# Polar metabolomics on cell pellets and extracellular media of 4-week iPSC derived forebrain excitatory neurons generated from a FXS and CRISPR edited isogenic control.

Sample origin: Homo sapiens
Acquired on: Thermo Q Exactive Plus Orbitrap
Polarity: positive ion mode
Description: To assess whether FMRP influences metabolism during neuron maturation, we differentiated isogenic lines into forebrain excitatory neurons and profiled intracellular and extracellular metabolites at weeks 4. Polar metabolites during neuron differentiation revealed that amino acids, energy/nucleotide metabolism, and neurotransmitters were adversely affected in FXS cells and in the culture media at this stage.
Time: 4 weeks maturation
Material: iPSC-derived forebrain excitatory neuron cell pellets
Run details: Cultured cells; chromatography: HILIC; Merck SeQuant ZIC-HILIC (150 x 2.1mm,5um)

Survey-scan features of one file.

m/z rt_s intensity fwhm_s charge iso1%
160.181 717 4.6e4 9 - -
180.904 719 1.1e5 55 - -
242.999 719 8.3e4 81 - -
237.164 719 5.7e4 57 - -
240.143 719 4.8e4 25 - -
112.059 719 4.1e4 9 - -
118.087 720 1.1e6 16 - -
137.019 720 1.8e5 20 - -
157.170 720 1.4e5 62 - -
220.133 720 1.2e5 72 - -
242.907 720 8.9e4 77 - -
400.244 720 8.1e4 54 - -
322.965 720 6.6e4 75 - -
167.118 720 6.6e4 123 - -
205.086 720 6.0e4 74 - -
358.233 720 5.5e4 7 - -
314.269 720 5.5e4 48 - -
226.904 720 5.3e4 12 - -
401.898 720 4.6e4 22 - -
137.060 722 3.1e5 13 - -
137.122 722 1.1e5 12 - -
329.218 722 8.1e4 38 - -
261.952 722 5.5e4 10 - -
79.022 723 9.4e5 20 - -
137.078 723 3.3e5 19 - -
218.984 723 1.5e5 96 - -
121.076 723 6.6e4 52 - -
106.052 723 5.8e4 38 - -
141.077 723 3.8e4 12 - -
87.092 724 1.1e6 16 - -
164.930 724 4.7e5 80 - -
220.925 724 2.5e5 87 - -
158.118 724 1.2e5 242 - -
217.950 724 1.2e5 81 - -
222.921 724 1.0e5 46 - -
119.061 724 7.9e4 22 - -
150.091 724 7.5e4 56 - -
325.903 724 5.8e4 54 - -
582.272 724 5.5e4 36 - -
234.149 724 5.1e4 14 - -
113.060 724 4.8e4 28 - -
255.195 724 4.4e4 16 - -
94.066 726 5.4e5 20 1 9
93.057 726 1.4e5 14 - -
101.116 726 1.3e5 168 - -
133.076 726 9.7e4 27 - -
81.070 726 7.2e4 432 - -
76.040 726 7.0e4 26 - -
165.102 726 6.4e4 103 - -
159.077 726 5.4e4 104 - -
147.169 726 5.1e4 10 - -
204.923 726 4.6e4 14 - -
138.068 727 9.3e5 19 - -
428.276 727 2.3e5 208 - -
223.955 727 1.6e5 71 - -
144.928 727 1.4e5 70 - -
205.004 727 8.2e4 22 - -
182.093 727 7.7e4 159 - -
186.944 727 7.5e4 43 - -
290.269 727 7.0e4 96 - -
284.961 727 7.0e4 70 - -
206.067 727 6.9e4 314 - -
165.071 727 6.1e4 67 - -
181.122 727 5.8e4 19 - -
238.180 727 5.5e4 151 - -
168.102 727 5.0e4 22 - -
127.123 727 4.1e4 30 - -
118.087 729 1.1e6 14 - -
128.954 729 5.1e5 62 - -
137.088 729 1.8e5 19 - -
137.123 729 1.6e5 19 - -
186.912 729 1.0e5 51 - -
103.087 729 7.6e4 129 - -
124.044 729 7.3e4 80 - -
508.002 729 6.9e4 12 - -
168.123 729 6.5e4 93 - -
201.160 729 6.4e4 58 - -
188.129 729 6.3e4 152 - -
191.093 729 5.7e4 17 - -
142.097 729 5.4e4 20 - -
117.139 729 5.2e4 7 - -
83.061 730 8.3e5 10 - -
122.081 730 1.9e5 174 - -
347.142 730 6.9e4 13 - -
359.916 730 6.6e4 39 - -
75.094 730 6.2e4 23 - -
74.061 732 8.2e5 16 - -
160.076 732 3.9e5 45 - -
133.080 732 9.7e4 152 - -
212.212 732 8.1e4 33 - -
120.973 732 7.2e4 65 - -
178.098 732 6.8e4 12 - -
87.100 732 6.6e4 52 - -
105.111 732 6.6e4 20 - -
132.121 732 6.4e4 48 - -
167.107 732 5.9e4 58 - -
174.149 732 5.9e4 61 - -
136.112 732 5.6e4 12 - -
129.055 732 5.4e4 9 - -
429.278 732 4.9e4 12 - -
164.070 732 4.9e4 20 - -
111.044 732 4.9e4 93 - -
215.158 732 4.3e4 27 - -
177.102 733 1.1e5 45 - -
280.984 733 8.0e4 52 - -
208.170 733 5.9e4 120 - -
90.092 735 1.1e6 19 - -
255.097 735 8.7e4 23 - -
154.123 735 8.5e4 276 - -
383.217 735 5.2e4 12 - -
96.081 736 7.9e5 117 - -
83.061 736 7.9e5 7 - -
160.097 736 8.2e4 329 - -
200.128 736 6.0e4 13 - -
161.079 736 4.7e4 26 - -
173.092 737 5.4e4 42 - -
268.212 737 5.1e4 26 - -
112.089 737 4.0e4 10 - -
325.160 739 2.1e5 22 - -
464.004 739 5.4e4 17 - -
157.989 739 5.3e4 13 - -
212.165 739 5.2e4 51 - -
164.093 739 5.2e4 14 - -
164.107 739 4.8e4 20 - -
74.061 740 9.3e5 38 - -
181.097 740 6.6e4 110 - -
187.108 740 5.4e4 23 - -
221.150 740 4.6e4 22 - -
138.069 742 3.1e5 10 - -
303.203 742 1.2e5 20 - -
198.128 742 6.3e4 35 - -
281.164 742 6.1e4 29 - -
178.086 742 5.4e4 16 - -
147.106 743 9.6e4 17 - -
212.085 743 7.6e4 27 - -
258.110 743 6.6e4 17 - -
310.216 743 6.1e4 35 - -
152.107 743 6.0e4 136 - -
400.244 743 5.6e4 39 - -
187.144 743 5.0e4 48 - -
70.066 745 6.1e5 36 - -
367.044 745 8.8e4 16 - -
168.069 745 7.6e4 14 - -
442.023 745 6.9e4 17 - -
213.094 745 6.5e4 49 - -
170.097 745 6.1e4 29 - -
255.098 745 4.3e4 7 - -
388.023 746 1.8e5 23 - -
258.061 746 1.7e5 14 - -
280.169 746 9.2e4 30 - -
127.123 746 5.3e4 26 - -
75.094 746 4.7e4 10 - -
304.066 748 9.3e5 14 1 12
191.103 748 7.7e5 19 1 9
360.033 748 7.1e5 13 1 14
665.130 748 4.3e5 12 1 20
468.183 748 4.1e5 10 1 14
687.111 748 2.3e5 12 - -
194.045 748 1.9e5 13 - -
212.056 748 1.8e5 12 - -
385.073 748 1.5e5 14 - -
555.147 748 1.2e5 14 - -
130.082 748 7.8e4 10 - -
212.106 748 7.5e4 17 - -
284.961 748 7.1e4 23 - -
165.103 748 6.2e4 29 - -
388.181 748 5.5e4 9 - -
120.102 748 4.7e4 35 - -
152.130 748 4.3e4 6 - -
104.107 749 1.1e6 14 - -
118.087 749 1.1e6 25 - -
83.061 749 9.0e5 20 - -
366.041 749 5.8e5 23 - -
276.071 749 2.9e5 14 - -
286.056 749 2.4e5 14 - -
173.129 749 2.2e5 16 - -
130.091 749 9.7e4 9 - -
407.055 749 9.1e4 19 - -
709.092 749 8.3e4 12 - -
240.050 749 7.8e4 10 - -
247.178 749 7.6e4 19 - -
130.123 749 7.0e4 106 - -
309.227 749 5.8e4 42 - -
159.077 749 5.5e4 27 - -
286.958 749 5.2e4 39 - -
153.133 750 1.0e6 17 - -
79.022 750 9.8e5 14 - -
96.081 750 7.7e5 43 - -
129.103 750 7.6e5 23 - -
104.071 750 6.4e5 23 - -
89.098 750 2.8e5 17 - -
464.019 750 1.3e5 22 - -
140.038 750 1.1e5 23 - -
315.188 750 6.5e4 14 - -
172.112 750 5.6e4 65 - -
160.181 750 4.9e4 30 - -
212.128 750 4.2e4 14 - -
132.102 752 1.2e6 13 - -
368.221 752 6.6e5 17 1 16
136.107 752 5.5e5 17 - -
194.085 752 3.0e5 32 - -
250.051 752 1.7e5 29 - -
382.015 752 1.1e5 17 - -
209.075 752 1.1e5 32 - -
271.144 752 9.4e4 27 - -
486.000 752 8.3e4 20 - -
195.138 752 6.3e4 10 - -
211.108 752 5.5e4 13 - -
106.053 752 5.3e4 38 - -
115.070 752 5.2e4 53 - -
358.201 753 7.2e5 14 1 15
148.110 753 1.7e5 14 - -
365.105 753 1.5e5 68 - -
101.108 753 1.2e5 26 - -
279.101 753 6.5e4 10 - -
94.046 753 6.2e4 7 - -
273.653 753 4.7e4 6 - -
267.113 753 4.1e4 12 - -
147.118 755 1.0e5 17 - -
267.059 755 7.5e4 25 - -
150.027 755 5.2e4 30 - -
142.098 755 4.1e4 25 - -
191.077 756 4.4e5 19 - -
251.135 756 1.0e5 26 - -
289.054 756 1.0e5 19 - -
210.109 756 9.6e4 27 - -
289.041 756 8.5e4 26 - -
150.092 756 7.0e4 13 - -
226.086 756 5.2e4 19 - -
215.158 756 4.8e4 7 - -
398.265 756 4.7e4 17 - -
139.098 756 4.4e4 29 - -
216.123 756 4.0e4 14 - -
169.095 758 3.0e5 25 - -
198.124 758 1.1e5 127 - -
103.087 758 8.0e4 17 - -
89.060 758 6.5e4 182 - -
249.067 758 6.2e4 17 - -
387.018 758 4.1e4 12 - -
231.069 759 1.1e5 19 - -
779.243 759 6.5e4 7 - -
150.078 759 4.1e4 12 - -
327.009 759 3.9e4 7 - -
714.559 761 1.9e5 17 - -
311.036 761 9.3e4 22 - -
260.072 761 7.0e4 53 - -
126.075 761 4.8e4 23 - -
300.984 761 4.7e4 9 - -
124.041 762 1.9e5 159 - -
174.113 762 6.1e4 39 - -
82.014 762 5.7e4 46 - -
340.884 762 4.8e4 14 - -
132.102 763 1.1e6 10 - -
292.142 763 8.8e4 68 - -
178.059 763 7.7e4 17 - -
79.022 765 8.9e5 7 - -
779.518 765 1.3e5 7 - -
159.100 765 5.4e4 12 - -
340.268 765 5.3e4 29 - -
178.036 765 5.0e4 29 - -
209.154 765 4.7e4 10 - -
173.165 765 4.6e4 25 - -
90.092 766 9.7e5 14 - -
262.907 766 1.8e5 26 - -
857.469 766 7.4e4 16 - -
278.881 766 5.4e4 7 - -
208.170 766 5.2e4 14 - -
94.046 766 4.6e4 12 - -
191.093 766 4.6e4 12 - -
232.170 766 4.2e4 14 - -
272.186 766 3.8e4 10 - -
146.165 768 7.4e5 81 - -
237.196 768 7.0e4 199 - -
123.081 768 5.1e4 25 - -
182.081 768 3.6e4 14 - -
79.022 769 8.7e5 17 - -
714.893 769 1.6e5 16 - -
779.609 769 1.3e5 27 - -
779.335 769 1.2e5 10 - -
453.343 769 6.4e4 281 - -
286.311 769 5.2e4 22 - -
168.102 769 5.2e4 29 - -
779.426 771 2.3e5 9 - -
209.165 771 5.3e4 35 - -
181.122 771 4.9e4 13 - -
175.111 772 3.6e5 10 - -
74.095 772 6.1e4 40 - -
303.921 772 5.8e4 17 - -
314.269 772 5.3e4 14 - -
84.064 772 3.6e4 16 - -
779.701 774 2.2e5 17 - -
714.474 774 1.7e5 23 3 129
175.108 774 1.2e5 29 - -
284.961 774 5.7e4 19 - -
389.345 774 4.9e4 22 - -
714.642 775 3.1e5 9 - -
175.043 775 7.6e4 13 - -
326.280 775 5.7e4 13 - -
186.124 775 5.7e4 25 - -
163.033 775 5.5e4 17 - -
164.113 775 5.1e4 11 - -
215.158 775 4.4e4 26 - -
213.075 776 1.2e5 19 - -
237.081 776 1.1e5 23 - -
392.227 776 6.4e4 20 - -
187.108 776 5.9e4 19 - -
365.207 776 5.1e4 14 - -
206.190 776 4.7e4 9 - -
234.149 776 4.0e4 17 - -
158.093 778 6.8e5 26 - -
714.726 778 2.7e5 9 - -
396.228 778 1.9e5 26 1 22
349.231 778 1.6e5 14 - -
857.369 778 9.6e4 16 - -
714.392 778 8.8e4 29 - -
235.057 778 8.7e4 22 - -
168.123 778 6.2e4 19 - -
166.123 778 5.9e4 7 - -
201.160 778 5.1e4 24 - -
171.077 778 4.4e4 10 - -
180.075 778 4.0e4 12 - -
386.207 779 8.4e5 19 1 13
219.109 779 5.7e5 22 - -
180.136 779 2.9e5 23 - -
317.060 779 2.0e5 22 - -
157.109 779 1.3e5 29 - -
203.121 779 1.1e5 22 - -
339.042 779 1.0e5 17 - -
371.212 779 9.9e4 11 - -
182.136 779 8.5e4 23 - -
241.065 779 7.3e4 20 - -
135.115 779 5.3e4 16 - -
284.889 779 5.2e4 23 - -
191.180 779 4.8e4 20 - -
90.092 781 1.1e6 17 - -
176.116 781 1.0e6 26 - -
238.115 781 1.6e5 23 - -
179.090 781 1.2e5 23 - -
295.078 781 1.1e5 20 - -
168.102 781 6.3e4 11 - -
259.075 781 6.3e4 13 - -
219.083 782 4.2e5 23 - -
175.135 782 1.2e5 20 - -
317.048 782 1.1e5 10 - -
175.095 782 7.3e4 19 - -
254.092 782 6.9e4 14 - -
220.206 782 5.4e4 17 - -
254.175 782 5.4e4 14 - -
395.036 782 5.0e4 11 - -
133.101 782 4.8e4 14 - -
131.129 782 4.7e4 19 - -
216.123 782 4.4e4 16 - -
130.098 784 6.8e5 29 - -
177.123 784 2.5e5 24 - -
230.125 784 1.4e5 27 - -
175.104 784 1.2e5 22 - -
198.104 784 9.9e4 22 - -
175.132 784 9.6e4 35 - -
175.045 784 6.8e4 16 - -
97.065 784 5.7e4 39 - -
182.024 784 5.1e4 59 - -
193.108 785 7.8e4 132 - -
114.103 785 7.0e4 33 - -
85.040 785 5.8e4 94 - -
194.154 785 5.6e4 37 - -
105.070 785 5.5e4 24 - -
209.154 785 5.3e4 16 - -
708.510 785 5.3e4 20 - -
75.094 785 5.2e4 14 - -
178.036 785 5.1e4 53 - -
106.053 785 5.0e4 16 - -
117.091 785 4.0e4 11 - -
79.022 787 8.3e5 14 - -
120.102 787 8.4e4 33 - -
165.102 787 6.7e4 204 - -
164.093 787 6.6e4 136 - -
181.122 787 5.5e4 35 - -
142.098 787 5.2e4 90 - -
162.113 787 5.0e4 52 - -
104.107 788 7.4e5 35 - -
133.076 788 6.9e4 123 - -
168.068 788 5.4e4 26 - -
192.139 788 5.0e4 11 - -
279.102 788 4.7e4 52 - -
101.035 788 4.3e4 10 - -
192.175 788 4.2e4 56 - -
100.113 789 1.2e6 89 - -
96.081 789 7.6e5 12 - -
83.061 789 7.6e5 32 - -
112.040 789 6.3e4 16 - -
429.279 789 6.1e4 13 - -
121.076 789 5.3e4 134 - -
125.091 789 4.1e4 11 - -
286.958 791 6.9e4 14 - -
244.033 791 5.4e4 104 - -
187.144 791 5.0e4 22 - -
173.118 791 4.8e4 14 - -
166.123 791 4.7e4 16 - -
149.096 791 4.6e4 12 - -
132.102 792 1.0e6 12 - -
